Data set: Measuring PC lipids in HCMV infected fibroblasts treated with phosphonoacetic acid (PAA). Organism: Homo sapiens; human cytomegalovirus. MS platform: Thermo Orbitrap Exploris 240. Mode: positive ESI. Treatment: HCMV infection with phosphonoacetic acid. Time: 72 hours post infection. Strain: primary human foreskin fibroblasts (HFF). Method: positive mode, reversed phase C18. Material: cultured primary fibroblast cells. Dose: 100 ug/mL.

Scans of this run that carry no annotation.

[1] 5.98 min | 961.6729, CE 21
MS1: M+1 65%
127.982 22
240.756 25
413.266 999
414.269 43
571.397 149
625.100 26
648.928 23
961.674 73

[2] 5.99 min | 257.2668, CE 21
55.001 7
88.076 8
115.065 7
135.864 7
195.012 17
257.267 999

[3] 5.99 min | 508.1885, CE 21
65.992 85
123.995 78
155.142 100
237.079 999
270.047 89
295.911 83
299.016 97
331.720 82
349.353 84
498.943 95
508.187 130

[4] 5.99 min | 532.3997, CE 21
94.939 99
142.123 999
160.070 102
161.178 98
338.736 110
355.034 111
413.267 349
518.447 117

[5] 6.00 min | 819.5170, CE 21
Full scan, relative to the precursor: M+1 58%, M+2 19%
184.074 119
429.239 999
723.355 98

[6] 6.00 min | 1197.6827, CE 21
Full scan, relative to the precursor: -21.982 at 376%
132.987 8
226.069 7
336.067 261
498.116 7
670.677 6
704.540 10
744.539 12
884.608 159
885.610 15
1179.673 96
1180.675 12
1197.683 999

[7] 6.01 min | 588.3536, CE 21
80.037 288
223.029 342
264.268 893
306.028 328
365.106 351
366.033 313
390.981 329
487.737 304
579.349 999
579.851 855

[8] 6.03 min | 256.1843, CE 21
88.076 16
194.009 54
256.184 999

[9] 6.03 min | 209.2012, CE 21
149.023 278
150.026 7
167.034 40
191.070 8
209.201 999

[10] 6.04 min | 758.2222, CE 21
149.045 79
184.073 212
221.085 89
225.043 47
239.095 48
281.051 142
299.061 283
341.019 82
355.070 140
359.030 142
415.036 132
429.090 123
503.107 106
758.222 999

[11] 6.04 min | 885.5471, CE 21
171.884 358
280.103 373
331.909 375
385.273 999
386.277 657
413.265 537
829.366 418

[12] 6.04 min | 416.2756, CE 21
115.036 61
303.148 76
347.726 60
375.777 54
382.686 62
416.275 999
